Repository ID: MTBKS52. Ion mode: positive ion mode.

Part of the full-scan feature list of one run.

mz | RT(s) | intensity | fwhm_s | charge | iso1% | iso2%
142.970 | 683 | 1.1e1 | 7 | - | - | -
145.960 | 683 | 1.0e1 | 7 | - | - | -
112.972 | 683 | 9.1e0 | 5 | - | - | -
117.958 | 683 | 8.9e0 | 4 | - | - | -
182.987 | 683 | 3.3e1 | 9 | - | - | -
130.975 | 683 | 1.9e1 | 6 | - | - | -
115.968 | 684 | 2.3e1 | 9 | - | - | -
101.077 | 684 | 1.1e1 | 3 | - | - | -
638.229 | 684 | 4.1e0 | 3 | - | - | -
128.958 | 684 | 2.5e1 | 2 | - | - | -
535.238 | 684 | 6.1e0 | 5 | - | - | -
112.518 | 685 | 1.6e1 | 5 | - | - | -
240.113 | 685 | 5.1e0 | 5 | - | - | -
137.969 | 685 | 6.1e0 | 4 | - | - | -
101.506 | 685 | 5.1e0 | 4 | - | - | -
107.077 | 686 | 4.1e0 | 4 | - | - | -
117.966 | 687 | 1.0e1 | 4 | - | - | -
223.989 | 687 | 1.0e1 | 4 | - | - | -
102.136 | 687 | 6.1e0 | 8 | - | - | -
300.996 | 687 | 4.1e0 | 5 | - | - | -
149.958 | 688 | 9.1e0 | 6 | - | - | -
597.308 | 688 | 1.4e1 | 4 | - | - | -
201.011 | 689 | 2.5e1 | 6 | - | - | -
569.250 | 689 | 8.8e0 | 3 | - | - | -
469.133 | 689 | 5.1e0 | 4 | - | - | -
537.314 | 689 | 2.8e1 | 5 | - | - | -
261.232 | 689 | 2.2e1 | 5 | - | - | -
101.072 | 690 | 1.0e1 | 8 | - | - | -
559.174 | 690 | 7.1e0 | 3 | - | - | -
139.990 | 691 | 4.0e1 | 12 | - | - | -
337.283 | 691 | 2.8e1 | 9 | - | - | -
261.227 | 691 | 1.7e1 | 5 | - | - | -
146.991 | 691 | 7.1e0 | 4 | - | - | -
110.520 | 691 | 5.1e0 | 8 | - | - | -
153.129 | 691 | 4.1e0 | 4 | - | - | -
452.262 | 692 | 1.0e1 | 5 | - | - | -
114.023 | 692 | 3.0e0 | 4 | - | - | -
130.972 | 692 | 1.6e1 | 5 | - | - | -
155.001 | 693 | 2.5e1 | 6 | - | - | -
488.254 | 693 | 1.4e1 | 6 | - | - | -
100.016 | 693 | 1.3e1 | 8 | - | - | -
102.010 | 693 | 7.1e0 | 3 | - | - | -
113.021 | 693 | 1.9e1 | 11 | - | - | -
532.360 | 693 | 1.0e1 | 4 | - | - | -
158.971 | 694 | 3.5e1 | 6 | - | - | -
529.261 | 694 | 7.1e0 | 3 | - | - | -
102.512 | 694 | 4.1e0 | 4 | - | - | -
109.115 | 694 | 3.0e0 | 3 | - | - | -
165.994 | 694 | 1.4e1 | 7 | - | - | -
313.911 | 694 | 1.0e1 | 4 | - | - | -
469.124 | 694 | 5.1e0 | 4 | - | - | -
487.253 | 695 | 4.4e1 | 8 | - | - | -
241.893 | 695 | 2.7e1 | 8 | - | - | -
115.970 | 695 | 2.6e1 | 10 | - | - | -
469.250 | 695 | 2.6e1 | 8 | - | - | -
142.996 | 695 | 1.4e1 | 5 | - | - | -
143.967 | 696 | 2.7e1 | 8 | - | - | -
333.251 | 696 | 2.4e1 | 4 | - | - | -
113.516 | 696 | 3.0e0 | 3 | - | - | -
223.996 | 696 | 1.1e1 | 11 | - | - | -
635.221 | 696 | 8.1e0 | 5 | - | - | -
338.275 | 696 | 8.1e0 | 2 | - | - | -
102.126 | 696 | 7.7e0 | 4 | - | - | -
620.319 | 696 | 5.1e0 | 6 | - | - | -
110.527 | 696 | 5.1e0 | 5 | - | - | -
479.309 | 697 | 3.6e1 | 7 | - | - | -
158.967 | 697 | 2.8e1 | 6 | - | - | -
153.133 | 697 | 4.1e0 | 4 | - | - | -
174.970 | 697 | 4.1e0 | 5 | - | - | -
114.025 | 697 | 4.1e0 | 4 | - | - | -
112.518 | 697 | 2.2e1 | 6 | - | - | -
142.966 | 697 | 9.1e0 | 5 | - | - | -
539.313 | 697 | 5.1e0 | 6 | - | - | -
110.972 | 697 | 3.0e0 | 5 | - | - | -
336.277 | 698 | 1.0e1 | 6 | - | - | -
117.963 | 698 | 9.1e0 | 3 | - | - | -
171.992 | 698 | 7.1e0 | 3 | - | - | -
144.993 | 698 | 6.1e0 | 6 | - | - | -
186.968 | 698 | 2.7e1 | 8 | - | - | -
101.077 | 698 | 1.3e1 | 12 | - | - | -
154.994 | 699 | 2.4e1 | 4 | - | - | -
130.969 | 699 | 1.8e1 | 7 | - | - | -
100.014 | 699 | 1.1e1 | 5 | - | - | -
412.217 | 699 | 8.1e0 | 7 | - | - | -
114.969 | 699 | 4.9e0 | 3 | - | - | -
102.517 | 699 | 4.6e0 | 3 | - | - | -
139.996 | 700 | 3.7e1 | 4 | - | - | -
140.963 | 700 | 8.3e0 | 4 | - | - | -
619.270 | 700 | 7.1e0 | 6 | - | - | -
125.966 | 700 | 6.9e0 | 5 | - | - | -
183.990 | 700 | 6.1e0 | 7 | - | - | -
182.982 | 700 | 2.8e1 | 3 | - | - | -
489.275 | 701 | 1.9e1 | 6 | - | - | -
633.208 | 701 | 8.1e0 | 3 | - | - | -
107.074 | 701 | 7.1e0 | 5 | - | - | -
101.512 | 702 | 1.0e1 | 3 | - | - | -
103.967 | 702 | 4.1e0 | 4 | - | - | -
419.835 | 702 | 3.0e0 | 5 | - | - | -
142.993 | 702 | 1.2e1 | 8 | - | - | -
112.971 | 702 | 1.0e1 | 7 | - | - | -
109.968 | 702 | 3.0e0 | 3 | - | - | -
112.520 | 703 | 1.9e1 | 7 | - | - | -
306.905 | 703 | 7.0e0 | 2 | - | - | -
146.986 | 704 | 7.1e0 | 5 | - | - | -
114.975 | 704 | 4.1e0 | 5 | - | - | -
167.989 | 705 | 4.1e0 | 5 | - | - | -
195.995 | 706 | 4.1e0 | 7 | - | - | -
184.992 | 706 | 3.5e1 | 13 | - | - | -
128.959 | 706 | 2.0e1 | 8 | - | - | -
100.512 | 707 | 3.5e1 | 18 | - | - | -
139.995 | 707 | 3.5e1 | 6 | - | - | -
130.968 | 707 | 1.7e1 | 3 | - | - | -
137.971 | 707 | 1.4e1 | 3 | - | - | -
102.132 | 707 | 1.1e1 | 2 | - | - | -
532.340 | 707 | 6.1e0 | 2 | - | - | -
155.992 | 707 | 5.5e0 | 4 | - | - | -
308.907 | 707 | 4.1e0 | 4 | - | - | -
125.087 | 707 | 4.1e0 | 5 | - | - | -
112.523 | 708 | 2.3e1 | 5 | - | - | -
100.016 | 708 | 1.3e1 | 3 | - | - | -
155.003 | 708 | 2.3e1 | 4 | - | - | -
201.015 | 708 | 1.9e1 | 10 | - | - | -
185.996 | 709 | 1.3e1 | 3 | - | - | -
159.976 | 709 | 8.1e0 | 6 | - | - | -
171.165 | 709 | 4.1e0 | 5 | - | - | -
145.960 | 709 | 1.3e1 | 4 | - | - | -
100.013 | 710 | 1.0e1 | 5 | - | - | -
110.522 | 710 | 5.1e0 | 6 | - | - | -
139.992 | 711 | 4.2e1 | 9 | - | - | -
178.995 | 711 | 7.1e0 | 7 | - | - | -
243.892 | 711 | 1.2e1 | 5 | - | - | -
125.977 | 711 | 1.2e1 | 4 | - | - | -
223.998 | 711 | 8.1e0 | 4 | - | - | -
184.997 | 712 | 2.9e1 | 7 | - | - | -
128.954 | 712 | 2.0e1 | 6 | - | - | -
171.998 | 712 | 4.1e0 | 3 | - | - | -
520.327 | 713 | 6.1e0 | 4 | - | - | -
484.402 | 714 | 3.2e1 | 4 | - | - | -
117.968 | 714 | 1.5e1 | 18 | - | - | -
114.976 | 714 | 4.1e0 | 4 | - | - | -
155.000 | 714 | 2.4e1 | 5 | - | - | -
130.974 | 715 | 1.5e1 | 3 | - | - | -
322.305 | 715 | 1.0e1 | 3 | - | - | -
258.895 | 715 | 8.1e0 | 3 | - | - | -
102.514 | 715 | 5.6e0 | 3 | - | - | -
410.356 | 715 | 3.5e1 | 10 | - | - | -
140.999 | 716 | 2.5e1 | 5 | - | - | -
223.993 | 716 | 1.5e1 | 4 | - | - | -
445.328 | 716 | 3.6e1 | 12 | - | - | -
454.384 | 716 | 2.7e1 | 6 | - | - | -
100.017 | 716 | 1.3e1 | 6 | - | - | -
101.512 | 716 | 7.1e0 | 9 | - | - | -
379.322 | 717 | 4.1e1 | 4 | - | - | -
242.896 | 717 | 5.1e0 | 4 | - | - | -
396.347 | 717 | 3.2e1 | 5 | - | - | -
313.242 | 717 | 2.2e1 | 6 | - | - | -
165.993 | 717 | 1.9e1 | 8 | - | - | -
424.372 | 718 | 2.8e1 | 5 | - | - | -
313.921 | 718 | 8.1e0 | 4 | - | - | -
185.991 | 718 | 8.1e0 | 3 | - | - | -
113.966 | 718 | 4.0e1 | 6 | - | - | -
579.304 | 718 | 1.9e1 | 11 | - | - | -
101.969 | 718 | 4.1e0 | 4 | - | - | -
366.332 | 719 | 4.1e1 | 8 | - | - | -
115.971 | 719 | 2.4e1 | 24 | - | - | -
102.096 | 719 | 1.6e1 | 5 | - | - | -
349.317 | 719 | 7.1e0 | 3 | - | - | -
159.977 | 719 | 6.6e0 | 4 | - | - | -
396.341 | 719 | 2.9e1 | 4 | - | - | -
291.269 | 719 | 1.7e1 | 6 | - | - | -
287.909 | 719 | 5.1e0 | 3 | - | - | -
102.038 | 719 | 4.1e0 | 5 | - | - | -
139.003 | 720 | 4.1e0 | 5 | - | - | -
111.791 | 720 | 3.0e0 | 5 | - | - | -
143.968 | 720 | 3.5e1 | 15 | - | - | -
284.936 | 720 | 4.1e0 | 4 | - | - | -
440.363 | 721 | 3.8e1 | 5 | - | - | -
145.961 | 721 | 1.5e1 | 6 | - | - | -
446.324 | 721 | 1.4e1 | 6 | - | - | -
203.007 | 721 | 4.1e0 | 4 | - | - | -
498.413 | 722 | 1.3e1 | 10 | - | - | -
101.012 | 722 | 1.1e1 | 5 | - | - | -
113.020 | 723 | 2.3e1 | 7 | - | - | -
101.073 | 723 | 1.1e1 | 5 | - | - | -
327.257 | 723 | 8.0e0 | 7 | - | - | -
471.262 | 723 | 5.1e0 | 4 | - | - | -
336.308 | 723 | 2.5e1 | 5 | - | - | -
151.977 | 723 | 7.1e0 | 5 | - | - | -
155.998 | 723 | 4.5e0 | 5 | - | - | -
125.972 | 724 | 1.3e1 | 4 | - | - | -
528.426 | 724 | 1.2e1 | 5 | - | - | -
423.353 | 724 | 1.7e1 | 3 | - | - | -
201.014 | 724 | 1.6e1 | 5 | - | - | -
313.917 | 724 | 1.1e1 | 2 | - | - | -
172.004 | 724 | 4.1e0 | 4 | - | - | -
292.253 | 724 | 4.1e0 | 3 | - | - | -
117.965 | 725 | 1.2e1 | 4 | - | - | -
393.329 | 725 | 1.1e1 | 11 | - | - | -
108.965 | 725 | 8.9e0 | 4 | - | - | -
102.093 | 725 | 7.1e0 | 3 | - | - | -
127.977 | 725 | 4.1e0 | 5 | - | - | -
498.403 | 725 | 2.4e1 | 5 | - | - | -
128.956 | 726 | 2.3e1 | 5 | - | - | -
153.132 | 726 | 6.8e0 | 5 | - | - | -
241.896 | 726 | 2.2e1 | 4 | - | - | -
396.340 | 726 | 2.1e1 | 3 | - | - | -
489.349 | 726 | 1.3e1 | 5 | - | - | -
163.991 | 726 | 4.1e0 | 3 | - | - | -
101.510 | 727 | 9.1e0 | 5 | - | - | -
102.036 | 727 | 5.4e0 | 4 | - | - | -
149.961 | 727 | 1.2e1 | 4 | - | - | -
394.365 | 727 | 7.2e0 | 4 | - | - | -
102.513 | 727 | 5.1e0 | 6 | - | - | -
357.273 | 728 | 3.3e1 | 8 | - | - | -
141.000 | 728 | 2.6e1 | 11 | - | - | -
114.020 | 728 | 7.6e0 | 7 | - | - | -
424.376 | 728 | 2.0e1 | 4 | - | - | -
410.361 | 729 | 3.4e1 | 6 | 1 | 21 | -
380.349 | 729 | 2.9e1 | 4 | - | - | -
313.260 | 729 | 1.0e1 | 4 | - | - | -
100.965 | 729 | 4.1e0 | 3 | - | - | -
415.318 | 730 | 2.4e1 | 4 | - | - | -
138.989 | 730 | 8.4e0 | 6 | - | - | -
183.972 | 730 | 8.1e0 | 5 | - | - | -
282.920 | 730 | 6.1e0 | 6 | - | - | -
124.960 | 731 | 6.1e0 | 4 | - | - | -
108.026 | 731 | 4.1e0 | 5 | - | - | -
449.293 | 731 | 3.0e0 | 4 | - | - | -
445.331 | 731 | 2.0e1 | 4 | - | - | -
101.508 | 731 | 7.1e0 | 4 | - | - | -
159.984 | 731 | 7.1e0 | 4 | - | - | -
110.521 | 731 | 6.1e0 | 5 | - | - | -
155.001 | 732 | 2.6e1 | 5 | - | - | -
522.368 | 733 | 3.1e1 | 6 | - | - | -
223.995 | 733 | 1.6e1 | 4 | - | - | -
109.524 | 733 | 5.1e0 | 4 | - | - | -
437.343 | 733 | 4.1e0 | 5 | - | - | -
101.016 | 733 | 6.1e0 | 4 | - | - | -
433.248 | 733 | 6.1e0 | 3 | - | - | -
112.973 | 733 | 5.5e0 | 3 | - | - | -
112.424 | 734 | 3.0e0 | 5 | - | - | -
454.300 | 734 | 2.1e1 | 4 | - | - | -
111.525 | 735 | 3.8e1 | 44 | - | - | -
455.375 | 735 | 5.1e0 | 2 | - | - | -
110.021 | 736 | 3.5e1 | 16 | - | - | -
140.960 | 736 | 1.7e1 | 8 | - | - | -
117.963 | 736 | 1.1e1 | 7 | - | - | -
178.996 | 736 | 7.1e0 | 4 | - | - | -
114.020 | 736 | 6.1e0 | 4 | - | - | -
130.972 | 736 | 1.5e1 | 8 | - | - | -
522.358 | 737 | 2.3e1 | 5 | - | - | -
156.997 | 737 | 1.2e1 | 7 | - | - | -
138.972 | 737 | 8.1e0 | 3 | - | - | -
112.964 | 738 | 8.1e0 | 3 | - | - | -
108.027 | 738 | 5.1e0 | 7 | - | - | -
169.983 | 738 | 4.1e0 | 5 | - | - | -
497.350 | 739 | 3.8e1 | 5 | - | - | -
141.003 | 739 | 2.5e1 | 4 | - | - | -
102.135 | 739 | 8.1e0 | 9 | - | - | -
160.984 | 739 | 4.1e0 | 4 | - | - | -
128.957 | 740 | 2.1e1 | 18 | - | - | -
137.973 | 740 | 1.2e1 | 4 | - | - | -
145.963 | 740 | 1.7e1 | 8 | - | - | -
158.011 | 740 | 6.1e0 | 6 | - | - | -
102.098 | 741 | 1.5e1 | 7 | - | - | -
101.510 | 741 | 8.1e0 | 2 | - | - | -
124.970 | 741 | 5.1e0 | 6 | - | - | -
256.924 | 741 | 6.8e0 | 5 | - | - | -
110.524 | 742 | 7.1e0 | 4 | - | - | -
113.023 | 742 | 2.0e1 | 6 | - | - | -
284.928 | 742 | 7.1e0 | 4 | - | - | -
250.875 | 742 | 4.1e0 | 5 | - | - | -
112.520 | 743 | 2.2e1 | 7 | - | - | -
168.005 | 743 | 4.1e0 | 4 | - | - | -
102.095 | 743 | 1.3e1 | 5 | - | - | -
185.993 | 743 | 1.0e1 | 5 | - | - | -
126.967 | 743 | 7.1e0 | 4 | - | - | -
146.982 | 743 | 6.1e0 | 4 | - | - | -
149.036 | 744 | 5.1e0 | 5 | - | - | -
507.291 | 744 | 4.1e0 | 5 | - | - | -
158.970 | 744 | 3.0e1 | 12 | - | - | -
143.967 | 745 | 3.9e1 | 16 | - | - | -
113.020 | 745 | 2.0e1 | 3 | - | - | -
201.006 | 745 | 1.3e1 | 4 | - | - | -
354.943 | 745 | 6.1e0 | 4 | - | - | -
165.990 | 746 | 2.3e1 | 7 | - | - | -
241.888 | 746 | 1.7e1 | 6 | - | - | -
100.015 | 746 | 1.6e1 | 15 | - | - | -
100.963 | 746 | 8.1e0 | 6 | - | - | -
117.963 | 747 | 1.6e1 | 12 | - | - | -
556.447 | 747 | 7.1e0 | 5 | - | - | -
113.116 | 747 | 4.1e0 | 5 | - | - | -
149.033 | 748 | 2.1e1 | 5 | - | - | -
102.091 | 748 | 1.1e1 | 4 | - | - | -
340.372 | 748 | 7.1e0 | 5 | - | - | -
167.995 | 748 | 6.1e0 | 4 | - | - | -
335.269 | 748 | 9.1e0 | 5 | - | - | -
112.965 | 749 | 1.0e1 | 2 | - | - | -
113.519 | 749 | 5.1e0 | 2 | - | - | -
101.015 | 749 | 1.2e1 | 18 | - | - | -
144.991 | 750 | 1.2e1 | 4 | - | - | -
142.999 | 750 | 1.0e1 | 6 | - | - | -
258.889 | 750 | 6.4e0 | 3 | - | - | -
205.086 | 750 | 4.3e0 | 5 | - | - | -
223.996 | 750 | 1.7e1 | 6 | - | - | -
125.969 | 750 | 1.1e1 | 3 | - | - | -
141.000 | 751 | 3.3e1 | 11 | - | - | -
115.971 | 751 | 2.6e1 | 22 | - | - | -
160.984 | 751 | 6.1e0 | 6 | - | - | -
111.660 | 751 | 3.0e0 | 4 | - | - | -
124.963 | 752 | 5.1e0 | 5 | - | - | -
159.976 | 752 | 8.1e0 | 5 | - | - | -
128.956 | 753 | 2.0e1 | 5 | - | - | -
165.994 | 753 | 1.7e1 | 7 | - | - | -
438.406 | 753 | 4.1e0 | 3 | - | - | -
468.401 | 754 | 1.8e1 | 6 | - | - | -
140.953 | 754 | 8.4e0 | 3 | - | - | -
242.888 | 754 | 6.1e0 | 6 | - | - | -
274.870 | 754 | 6.1e0 | 6 | - | - | -
113.018 | 754 | 2.2e1 | 13 | - | - | -
149.958 | 755 | 7.1e0 | 4 | - | - | -
165.990 | 755 | 2.1e1 | 5 | - | - | -
201.016 | 755 | 1.0e1 | 4 | - | - | -
109.525 | 756 | 6.1e0 | 3 | - | - | -
102.512 | 756 | 4.6e0 | 5 | - | - | -
182.980 | 757 | 3.7e1 | 4 | - | - | -
112.978 | 757 | 6.1e0 | 4 | - | - | -
108.026 | 757 | 5.1e0 | 6 | - | - | -
452.393 | 758 | 6.1e0 | 4 | - | - | -
143.966 | 758 | 4.1e1 | 10 | - | - | -
245.892 | 758 | 9.1e0 | 4 | - | - | -
126.971 | 758 | 4.1e0 | 8 | - | - | -
149.031 | 759 | 2.2e1 | 5 | - | - | -
137.963 | 759 | 1.2e1 | 4 | - | - | -
114.977 | 759 | 4.1e0 | 4 | - | - | -
182.970 | 760 | 3.5e1 | 5 | - | - | -
301.153 | 760 | 1.4e1 | 5 | - | - | -
100.010 | 760 | 1.2e1 | 4 | - | - | -
154.968 | 761 | 1.7e1 | 7 | - | - | -
340.364 | 761 | 7.5e0 | 6 | - | - | -
111.691 | 761 | 3.0e0 | 5 | - | - | -
178.993 | 761 | 8.1e0 | 4 | - | - | -
102.013 | 761 | 5.1e0 | 3 | - | - | -
429.324 | 762 | 2.2e1 | 8 | - | - | -
243.892 | 762 | 2.2e1 | 7 | - | - | -
141.001 | 762 | 2.7e1 | 6 | - | - | -
112.522 | 762 | 2.5e1 | 21 | - | - | -
512.437 | 762 | 1.1e1 | 3 | - | - | -
337.289 | 763 | 4.2e1 | 7 | - | - | -
114.020 | 763 | 6.1e0 | 7 | - | - | -
522.327 | 763 | 3.9e0 | 3 | - | - | -
117.967 | 764 | 2.2e1 | 8 | - | - | -
223.999 | 764 | 1.9e1 | 6 | - | - | -
340.374 | 764 | 1.1e1 | 3 | - | - | -
130.967 | 764 | 8.1e0 | 4 | - | - | -
154.972 | 765 | 2.1e1 | 6 | - | - | -
424.362 | 765 | 8.1e0 | 5 | - | - | -
542.569 | 766 | 3.4e0 | 3 | - | - | -
201.014 | 766 | 1.6e1 | 3 | - | - | -
100.964 | 766 | 9.1e0 | 3 | - | - | -
113.969 | 767 | 3.7e1 | 23 | - | - | -
115.970 | 767 | 2.6e1 | 6 | - | - | -
113.520 | 767 | 6.1e0 | 4 | - | - | -
130.019 | 767 | 4.1e0 | 5 | - | - | -
165.994 | 768 | 1.7e1 | 4 | - | - | -
110.524 | 768 | 6.4e0 | 9 | - | - | -
108.029 | 768 | 4.1e0 | 4 | - | - | -
143.969 | 768 | 4.1e1 | 3 | - | - | -
114.983 | 768 | 4.1e0 | 6 | - | - | -
385.306 | 769 | 1.6e1 | 5 | - | - | -
244.898 | 769 | 8.1e0 | 6 | - | - | -
103.967 | 769 | 5.1e0 | 5 | - | - | -
113.022 | 769 | 2.8e1 | 16 | - | - | -
223.995 | 769 | 2.2e1 | 4 | - | - | -
241.894 | 769 | 1.9e1 | 5 | - | - | -
154.974 | 770 | 2.2e1 | 4 | - | - | -
112.971 | 770 | 9.4e0 | 9 | - | - | -
408.365 | 770 | 8.1e0 | 5 | - | - | -
114.078 | 770 | 4.1e0 | 5 | - | - | -
109.972 | 770 | 4.1e0 | 3 | - | - | -
202.999 | 770 | 5.2e0 | 5 | - | - | -
102.512 | 770 | 5.1e0 | 4 | - | - | -
110.526 | 770 | 5.1e0 | 2 | - | - | -
143.964 | 771 | 4.2e1 | 4 | - | - | -
140.957 | 771 | 1.2e1 | 9 | - | - | -
201.007 | 772 | 9.1e0 | 6 | - | - | -
128.953 | 772 | 1.5e1 | 4 | - | - | -
124.968 | 772 | 6.1e0 | 5 | - | - | -
158.968 | 773 | 2.8e1 | 4 | - | - | -
424.369 | 773 | 6.1e0 | 2 | - | - | -
243.891 | 773 | 1.9e1 | 5 | - | - | -
186.961 | 773 | 9.8e0 | 3 | - | - | -
139.031 | 773 | 5.1e0 | 2 | - | - | -
145.961 | 774 | 2.0e1 | 12 | - | - | -
158.013 | 774 | 6.9e0 | 3 | - | - | -
473.372 | 774 | 6.1e0 | 4 | - | - | -
240.891 | 774 | 5.1e0 | 3 | - | - | -
241.891 | 775 | 2.1e1 | 4 | - | - | -
166.987 | 775 | 6.9e0 | 4 | - | - | -
282.921 | 775 | 4.1e0 | 3 | - | - | -
